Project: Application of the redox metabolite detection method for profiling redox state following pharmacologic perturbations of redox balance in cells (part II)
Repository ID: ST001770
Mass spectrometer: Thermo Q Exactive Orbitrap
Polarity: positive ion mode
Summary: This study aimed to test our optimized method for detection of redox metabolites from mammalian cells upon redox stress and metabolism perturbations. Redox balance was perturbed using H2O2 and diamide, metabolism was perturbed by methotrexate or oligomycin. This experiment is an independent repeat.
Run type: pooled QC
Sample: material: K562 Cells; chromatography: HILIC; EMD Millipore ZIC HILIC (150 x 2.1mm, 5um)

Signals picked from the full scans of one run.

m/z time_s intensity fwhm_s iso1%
160.042 685 5.0e4 13 -
204.147 687 9.8e4 17 -
184.084 687 9.0e4 15 -
285.182 687 4.8e4 9 -
442.146 689 6.4e5 17 20
746.097 689 4.2e5 28 29
208.982 689 3.4e5 22 -
404.025 689 2.8e5 22 -
290.145 689 1.8e5 17 -
295.093 689 1.6e5 17 -
291.082 689 8.1e4 9 -
769.886 689 7.3e4 15 -
265.055 689 5.6e4 24 -
415.211 689 5.0e4 20 -
304.161 691 3.0e5 13 -
230.964 691 1.6e5 20 -
263.087 691 1.3e5 24 -
464.128 691 1.3e5 13 -
218.984 691 9.5e4 41 -
768.077 691 8.4e4 26 -
336.139 691 8.3e4 11 -
204.026 691 6.2e4 13 -
368.063 691 5.8e4 15 -
350.922 691 5.2e4 13 -
618.073 694 2.7e5 22 -
181.008 694 1.1e5 24 -
158.096 694 9.7e4 229 -
436.866 694 8.1e4 20 -
276.155 694 7.1e4 11 -
426.007 694 5.8e4 20 -
120.055 694 5.6e4 46 -
667.112 694 5.5e4 9 -
379.915 694 5.1e4 26 -
741.901 694 4.8e4 13 -
645.130 696 2.8e5 13 22
323.068 696 1.7e5 15 -
125.071 696 9.5e4 229 -
252.992 696 9.1e4 22 -
275.934 696 6.1e4 28 -
166.107 696 5.8e4 96 -
